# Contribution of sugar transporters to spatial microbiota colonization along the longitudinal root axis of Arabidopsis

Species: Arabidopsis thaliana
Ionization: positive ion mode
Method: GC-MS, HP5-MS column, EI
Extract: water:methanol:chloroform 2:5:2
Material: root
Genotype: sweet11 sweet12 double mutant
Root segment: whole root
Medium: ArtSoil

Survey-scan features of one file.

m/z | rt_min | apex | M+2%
155.0 | 15.33 | 2.9e3 | -
81.0 | 15.33 | 2.6e3 | -
132.0 | 15.33 | 2.5e3 | -
222.0 | 15.33 | 2.4e3 | -
305.1 | 15.34 | 1.7e4 | -
117.0 | 15.34 | 1.7e4 | 19
231.1 | 15.34 | 1.7e4 | 28
203.1 | 15.34 | 1.5e4 | -
207.1 | 15.34 | 1.4e4 | -
131.0 | 15.34 | 1.3e4 | -
319.1 | 15.34 | 1.2e4 | 22
435.2 | 15.34 | 1.2e4 | 22
291.1 | 15.34 | 1.1e4 | -
190.1 | 15.34 | 1.1e4 | -
345.1 | 15.34 | 9.7e3 | -
157.0 | 15.34 | 9.6e3 | -
317.1 | 15.34 | 6.8e3 | -
89.0 | 15.34 | 5.4e3 | -
229.1 | 15.34 | 4.7e3 | -
245.1 | 15.34 | 4.5e3 | -
331.1 | 15.34 | 4.2e3 | -
230.1 | 15.34 | 3.9e3 | -
307.1 | 15.34 | 3.6e3 | -
175.0 | 15.34 | 3.3e3 | -
115.0 | 15.34 | 3.2e3 | -
265.0 | 15.34 | 3.1e3 | -
163.0 | 15.34 | 3.0e3 | -
318.1 | 15.34 | 2.9e3 | -
177.0 | 15.34 | 2.9e3 | -
135.0 | 15.34 | 2.6e3 | -
171.0 | 15.34 | 2.4e3 | -
174.0 | 15.34 | 2.4e3 | -
242.1 | 15.34 | 2.3e3 | -
102.0 | 15.34 | 2.2e3 | -
158.0 | 15.34 | 2.1e3 | -
347.1 | 15.34 | 3.5e3 | 21
99.0 | 15.34 | 2.1e3 | -
247.1 | 15.39 | 2.8e3 | -
291.1 | 15.39 | 5.8e3 | -
201.0 | 15.39 | 3.3e3 | -
